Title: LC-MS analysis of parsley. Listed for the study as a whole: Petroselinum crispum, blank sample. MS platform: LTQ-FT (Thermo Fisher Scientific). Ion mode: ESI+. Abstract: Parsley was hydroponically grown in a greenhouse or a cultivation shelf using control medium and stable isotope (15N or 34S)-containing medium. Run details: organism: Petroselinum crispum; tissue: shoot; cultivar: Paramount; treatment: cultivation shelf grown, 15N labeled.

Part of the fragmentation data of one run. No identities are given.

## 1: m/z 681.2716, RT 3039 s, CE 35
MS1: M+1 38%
Product m/z abundance
665.499     14
664.881     10
664.067     19
651.503     29
650.894     30
647.544     4
646.757     4
633.286     11
632.493     5
597.277     9
596.087     11
551.269     48
550.151     71
549.130     25
525.276     25
511.313     4
507.040     4
493.400     6
467.267     5
464.961     3
463.990     4
463.065     3
435.279     3
303.226     34
302.174     100
301.145     96
287.100     7
286.083     10

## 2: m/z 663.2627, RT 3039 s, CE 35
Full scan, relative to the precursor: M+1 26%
Product m/z abundance
631.292     100
630.554     21
509.381     4
305.219     3

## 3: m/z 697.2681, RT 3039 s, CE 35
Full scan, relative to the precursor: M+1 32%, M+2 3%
Product m/z abundance
688.091     8
680.364     39
679.217     100
667.984     9
666.351     26
665.257     68
663.133     4
662.073     7
661.205     17
653.531     8
648.518     9
647.193     28
635.938     5
586.457     3
566.098     6
548.880     3
533.546     4
494.356     3
493.180     4
359.333     4
340.297     7
339.095     72
327.047     8
321.173     50
304.283     7
303.238     33
261.013     12
205.189     3

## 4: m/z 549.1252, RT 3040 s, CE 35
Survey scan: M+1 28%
Product m/z abundance
531.216     4
505.169     6
463.128     26
301.157     100

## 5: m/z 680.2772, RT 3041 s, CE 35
Product m/z abundance
670.900     3
663.372     5
662.341     100
661.315     58
650.369     15
649.684     5
648.209     26
647.241     24
644.415     14
636.332     4
630.331     19
629.330     9
618.422     8
617.694     4
611.356     2
603.446     6
528.295     3
516.440     3
357.997     4
348.890     2
322.087     5
321.104     3
304.201     2
303.265     12
271.225     6
261.118     2

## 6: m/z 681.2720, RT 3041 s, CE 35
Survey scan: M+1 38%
Product m/z abundance
665.407     26
664.383     39
651.387     58
650.422     7
647.312     7
633.378     6
632.329     5
603.376     3
597.223     10
596.173     7
551.218     51
550.195     51
549.282     15
533.330     4
525.293     11
511.143     6
507.126     5
499.208     3
493.572     4
467.514     4
434.280     4
303.256     34
302.133     99
301.083     100
288.192     5
287.136     5
286.172     6
259.141     4

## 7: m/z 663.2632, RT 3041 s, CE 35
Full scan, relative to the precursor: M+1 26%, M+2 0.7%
Product m/z abundance
631.325     100
630.529     18
509.406     4
497.164     2
305.267     3

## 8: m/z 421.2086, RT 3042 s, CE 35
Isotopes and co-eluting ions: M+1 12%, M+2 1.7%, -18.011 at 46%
Product m/z abundance
412.350     12
407.318     7
406.195     13
405.282     8
404.325     11
403.200     100
402.300     17
393.339     49
392.204     12
379.133     8
378.315     31
377.171     34
375.107     5
374.413     5
363.287     17
361.229     4
357.288     12
320.023     9
312.966     5
276.764     13
259.164     6
249.182     7
224.915     8
215.051     6
205.189     7
172.973     8
158.913     8

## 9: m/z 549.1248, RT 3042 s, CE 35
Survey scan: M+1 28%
Product m/z abundance
531.081     3
505.120     5
463.099     26
301.093     100

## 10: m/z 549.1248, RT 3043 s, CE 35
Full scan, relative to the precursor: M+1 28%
Product m/z abundance
531.121     3
505.166     6
464.186     4
463.101     27
302.128     12
301.150     100

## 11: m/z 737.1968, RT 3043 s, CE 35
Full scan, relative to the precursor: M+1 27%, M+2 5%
Product m/z abundance
719.320     3
651.303     3
605.236     9
519.172     88
489.206     10
433.135     3
271.098     100
219.092     3

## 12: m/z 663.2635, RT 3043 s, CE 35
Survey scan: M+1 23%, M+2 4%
Product m/z abundance
645.314     2
631.307     100
630.501     17
509.297     4
305.190     4

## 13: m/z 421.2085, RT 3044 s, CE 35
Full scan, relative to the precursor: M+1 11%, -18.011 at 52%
Product m/z abundance
406.153     12
403.926     10
403.162     100
393.293     46
391.307     6
378.253     6
377.254     32
375.340     11
363.219     14
360.024     9
359.229     5
345.224     12
339.655     6
333.288     6
323.377     7
322.390     5
319.095     5
303.314     4
263.116     4
260.107     4
259.242     7
255.222     9
225.250     7
214.902     5
209.189     5
121.034     5

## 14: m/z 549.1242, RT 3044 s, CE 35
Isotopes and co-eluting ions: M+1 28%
Product m/z abundance
531.203     3
505.169     6
463.084     26
301.136     100

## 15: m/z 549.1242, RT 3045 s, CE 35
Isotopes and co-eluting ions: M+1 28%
Product m/z abundance
531.129     3
505.135     6
464.112     5
463.118     28
302.114     13
301.155     100

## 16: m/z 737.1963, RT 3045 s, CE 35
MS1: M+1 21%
Product m/z abundance
651.239     3
605.162     8
519.126     82
489.207     11
475.200     2
433.182     3
271.163     100

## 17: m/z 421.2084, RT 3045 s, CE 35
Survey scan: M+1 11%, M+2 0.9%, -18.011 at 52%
Product m/z abundance
406.150     48
403.141     100
392.190     35
391.236     14
378.388     8
377.326     24
374.902     15
362.065     9
359.322     21
317.275     11
296.919     11
291.267     38
279.293     8
261.877     18
257.282     9
247.993     15
232.048     14
225.208     11

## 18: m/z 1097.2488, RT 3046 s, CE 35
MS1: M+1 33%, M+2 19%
Product m/z abundance
1078.541    45
1053.589    100
1051.865    11
1038.021    16
972.332     13
967.504     15
940.596     22
933.373     18
898.207     12
847.699     18
595.075     19

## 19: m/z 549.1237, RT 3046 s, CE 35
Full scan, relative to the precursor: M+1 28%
Product m/z abundance
531.109     3
505.165     6
464.122     5
463.112     28
302.149     13
301.140     100

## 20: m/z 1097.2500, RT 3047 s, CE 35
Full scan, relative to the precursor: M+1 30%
Product m/z abundance
1079.237    34
1051.886    37
1031.402    100
1005.923    44
993.035     52
983.653     34
965.306     34
774.236     37
641.498     47

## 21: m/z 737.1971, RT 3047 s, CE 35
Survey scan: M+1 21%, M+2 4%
Product m/z abundance
719.397     3
651.190     4
605.206     10
519.197     86
489.232     10
475.197     2
471.173     2
433.160     4
271.135     100
219.031     2

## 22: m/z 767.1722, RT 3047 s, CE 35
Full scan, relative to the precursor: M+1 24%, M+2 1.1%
Product m/z abundance
749.321     4
748.318     2
723.268     2
681.153     7
635.180     100
617.200     3
591.191     7
549.201     22
433.247     3
301.118     66
286.127     2
258.109     3

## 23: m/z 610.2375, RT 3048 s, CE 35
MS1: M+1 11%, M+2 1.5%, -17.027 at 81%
Product m/z abundance
593.028     7
592.254     12
591.312     9
575.235     10
574.357     5
556.909     43
539.266     29
538.638     9
521.228     16
435.138     2
431.048     3
416.770     2
344.994     12
327.048     5
309.067     100
291.120     8
230.977     3

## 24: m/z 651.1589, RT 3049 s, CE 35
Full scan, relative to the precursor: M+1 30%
Product m/z abundance
565.120     6
519.197     65
475.214     3
433.192     5
403.210     2
271.096     100

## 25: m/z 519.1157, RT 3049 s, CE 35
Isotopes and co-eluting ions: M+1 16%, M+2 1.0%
Product m/z abundance
433.105     9
271.099     100

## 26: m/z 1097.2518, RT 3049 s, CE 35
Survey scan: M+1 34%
Product m/z abundance
1078.093    70
1054.072    30
1053.469    100
1011.372    20
948.292     19
916.586     16
850.397     19
849.177     12
847.983     60
846.918     20
783.948     20
600.500     22
528.995     23
424.078     12
351.186     26

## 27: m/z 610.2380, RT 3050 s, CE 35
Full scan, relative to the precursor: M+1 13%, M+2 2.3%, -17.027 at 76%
Product m/z abundance
593.123     5
592.345     12
591.336     10
575.199     12
574.525     4
573.338     3
556.904     44
556.194     5
539.191     38
538.517     8
521.239     18
520.526     4
434.871     3
431.143     5
417.009     2
413.261     2
395.089     2
344.957     11
327.038     6
309.135     100
290.886     8
230.810     2
183.051     2

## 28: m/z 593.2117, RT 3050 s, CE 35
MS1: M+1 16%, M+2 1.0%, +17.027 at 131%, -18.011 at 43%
Product m/z abundance
575.296     100
574.521     13
573.300     27
563.208     11
557.443     28
555.205     12
549.153     3
547.508     5
537.294     5
525.143     9
511.623     3
507.209     35
501.473     4
493.420     10
487.267     36
469.058     3
459.375     4
451.163     3
439.453     4
428.932     5
427.428     28
421.133     8
417.361     14
409.456     7
397.490     4
385.058     6
305.274     8
288.891     3

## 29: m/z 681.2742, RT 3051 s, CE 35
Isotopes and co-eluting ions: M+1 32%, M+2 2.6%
Product m/z abundance
663.212     11
662.199     6
649.280     2
595.067     9
549.118     54
505.174     3
463.134     5
433.276     2
301.100     100
286.142     10
258.147     2

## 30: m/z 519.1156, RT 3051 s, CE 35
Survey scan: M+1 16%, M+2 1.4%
Product m/z abundance
433.168     8
271.088     100

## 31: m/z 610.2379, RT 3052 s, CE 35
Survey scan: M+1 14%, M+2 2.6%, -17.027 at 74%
Product m/z abundance
593.195     6
592.331     10
591.376     10
575.325     10
574.596     10
557.111     37
556.353     14
539.008     40
521.063     19
357.044     4
344.909     11
327.071     6
309.136     100
290.926     13
183.009     2

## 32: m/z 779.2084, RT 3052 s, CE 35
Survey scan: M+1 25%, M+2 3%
Product m/z abundance
761.337     2
693.209     4
531.211     4
519.159     100
501.187     2
475.074     4
433.192     9
271.097     79

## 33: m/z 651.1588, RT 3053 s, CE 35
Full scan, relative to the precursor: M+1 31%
Product m/z abundance
565.128     7
519.141     66
475.247     4
433.126     5
403.279     2
271.111     100

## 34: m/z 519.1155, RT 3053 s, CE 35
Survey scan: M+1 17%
Product m/z abundance
433.110     6
271.064     100

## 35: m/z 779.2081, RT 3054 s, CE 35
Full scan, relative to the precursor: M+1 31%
Product m/z abundance
761.281     3
693.190     4
531.128     6
519.167     100
501.175     2
475.243     4
433.164     10
271.116     81

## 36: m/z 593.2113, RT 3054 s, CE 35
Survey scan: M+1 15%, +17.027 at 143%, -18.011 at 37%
Product m/z abundance
575.772     3
575.139     100
573.150     6
557.470     6
555.325     2
554.600     4
549.259     13
538.636     4
537.052     3
535.625     2
531.494     3
525.290     9
511.728     3
507.074     14
487.156     17
469.040     3
449.186     3
445.527     3
439.095     5
427.289     26
421.270     9
417.221     19
409.386     13
345.206     5
343.124     3
317.223     2
305.087     10
289.274     2

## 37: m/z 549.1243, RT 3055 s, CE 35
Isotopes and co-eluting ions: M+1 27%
Product m/z abundance
532.118     5
506.093     9
465.190     6
464.130     37
463.265     9
303.135     13
302.151     100
301.177     64

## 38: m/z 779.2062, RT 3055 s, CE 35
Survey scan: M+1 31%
Product m/z abundance
761.295     2
693.200     4
531.251     4
519.163     100
475.208     4
433.136     8
271.106     83

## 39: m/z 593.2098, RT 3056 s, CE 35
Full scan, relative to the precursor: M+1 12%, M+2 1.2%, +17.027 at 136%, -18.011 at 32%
Product m/z abundance
583.994     8
583.289     6
575.287     100
573.924     4
573.208     7
565.439     6
557.310     25
549.544     15
547.385     5
531.337     4
525.211     7
519.754     4
507.018     30
505.553     4
487.194     27
439.384     4
427.340     31
426.296     6
421.287     17
417.255     28
415.254     5
409.307     13
405.419     4
349.373     5
309.349     7
305.177     8
253.228     5
201.141     5

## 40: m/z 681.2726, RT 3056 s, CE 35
Product m/z abundance
663.202     5
662.281     4
595.209     7
549.154     49
505.221     3
463.166     4
301.090     100
286.092     9
258.090     3

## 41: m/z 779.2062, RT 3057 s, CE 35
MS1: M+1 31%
Product m/z abundance
761.297     3
693.161     4
531.173     5
520.185     15
519.176     100
501.171     2
475.231     3
433.166     9
272.157     8
271.077     78

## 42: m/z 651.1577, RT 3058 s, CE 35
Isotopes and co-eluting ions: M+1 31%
Product m/z abundance
565.160     7
520.286     3
519.165     70
475.185     4
433.171     5
403.229     2
272.157     4
271.142     100

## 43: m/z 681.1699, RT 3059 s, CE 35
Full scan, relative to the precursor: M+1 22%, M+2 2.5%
Product m/z abundance
663.319     4
662.288     5
595.246     6
594.638     2
549.147     50
505.263     3
463.084     5
433.296     2
301.117     100
286.088     9
272.137     2
271.113     2
258.165     3

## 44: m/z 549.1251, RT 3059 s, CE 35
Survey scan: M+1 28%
Product m/z abundance
532.119     5
506.053     10
465.117     7
464.149     35
463.279     9
303.216     14
302.133     100
301.166     65

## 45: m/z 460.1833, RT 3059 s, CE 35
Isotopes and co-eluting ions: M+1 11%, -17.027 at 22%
Product m/z abundance
442.714     25
441.458     6
425.079     33
407.120     85
406.461     13
389.115     19
303.192     39
285.157     9
266.149     2
261.068     73
247.913     2
236.959     11
231.038     4
219.129     100
207.150     2
195.064     90
191.039     4
188.983     4
178.045     4
166.982     5
163.013     5

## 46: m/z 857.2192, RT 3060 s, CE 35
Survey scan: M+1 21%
Product m/z abundance
839.313     2
771.241     3
703.146     3
651.146     6
609.259     4
587.110     3
519.151     100
475.177     3
433.207     5
321.150     5
275.204     2
271.077     59

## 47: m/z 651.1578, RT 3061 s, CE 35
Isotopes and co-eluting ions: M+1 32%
Product m/z abundance
565.100     7
520.173     2
519.175     70
475.194     4
433.138     5
403.275     2
272.216     2
271.145     100

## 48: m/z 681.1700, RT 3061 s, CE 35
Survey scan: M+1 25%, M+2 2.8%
Product m/z abundance
663.306     4
662.274     6
595.172     5
549.130     52
505.160     3
463.219     5
433.261     2
301.134     100
286.189     10
258.163     2

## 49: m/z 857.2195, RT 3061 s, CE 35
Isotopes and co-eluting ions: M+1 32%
Product m/z abundance
771.194     4
703.147     5
651.226     6
609.185     5
587.238     2
519.171     100
475.188     3
433.213     9
403.253     2
321.149     4
271.099     64

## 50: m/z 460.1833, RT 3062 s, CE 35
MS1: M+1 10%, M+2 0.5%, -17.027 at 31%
Product m/z abundance
443.521     2
442.670     33
441.155     4
424.970     32
407.066     97
388.974     13
321.120     5
303.246     49
285.153     8
266.124     3
261.182     70
237.029     13
231.052     4
219.139     100
195.080     78
191.093     5
188.900     5
177.967     5
167.025     5
154.038     2

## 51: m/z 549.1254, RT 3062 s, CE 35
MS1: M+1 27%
Product m/z abundance
532.069     4
506.082     8
465.122     6
464.127     29
463.315     7
303.132     14
302.126     100
301.110     61
